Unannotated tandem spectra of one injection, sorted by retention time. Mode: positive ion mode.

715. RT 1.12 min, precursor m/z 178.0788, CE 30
m/e  relative abundance
114.037  1000
119.053  142
71.990  140
55.055  139
118.069  19
98.060  13
89.042  10

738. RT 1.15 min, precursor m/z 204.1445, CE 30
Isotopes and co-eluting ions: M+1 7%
m/e  relative abundance
204.144  1000
144.104  130
51.034  11
51.037  6
116.109  6

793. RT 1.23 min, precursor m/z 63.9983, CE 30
m/e  relative abundance
58.536  1000

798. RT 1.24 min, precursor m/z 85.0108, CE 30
m/e  relative abundance
85.011  1000
77.087  6

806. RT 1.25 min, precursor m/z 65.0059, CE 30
m/e  relative abundance
65.006  1000
52.785  14

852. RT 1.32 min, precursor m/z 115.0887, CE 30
m/e  relative abundance
80.058  1000
97.084  634
70.073  606
98.068  255
69.070  215

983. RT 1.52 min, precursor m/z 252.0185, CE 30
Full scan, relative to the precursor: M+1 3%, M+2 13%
m/e  relative abundance
188.020  1000
160.025  535
84.081  515
119.053  38
252.018  37

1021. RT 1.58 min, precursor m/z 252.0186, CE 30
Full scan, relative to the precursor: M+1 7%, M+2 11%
m/e  relative abundance
188.020  1000
160.025  521
84.081  494
119.053  38
252.019  29

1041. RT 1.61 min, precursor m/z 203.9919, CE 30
m/e  relative abundance
115.039  1000
70.074  993
162.055  873
151.076  832
186.077  733
69.070  628
55.018  507

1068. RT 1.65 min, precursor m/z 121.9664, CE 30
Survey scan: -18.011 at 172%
m/e  relative abundance
79.054  1000
94.048  919

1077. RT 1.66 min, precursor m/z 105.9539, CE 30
m/e  relative abundance
64.928  1000
60.045  39
82.938  10

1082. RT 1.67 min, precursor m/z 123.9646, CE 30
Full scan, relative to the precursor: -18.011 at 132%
m/e  relative abundance
83.061  1000
96.045  179
79.054  170
107.061  123

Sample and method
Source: Arabidopsis thaliana
Mass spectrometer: Thermo Q Exactive HF hybrid Orbitrap
Method: HILIC amide, positive mode
Material: plant tissue
Dataset: Arabidopsis Nit1 knockout metabolomics
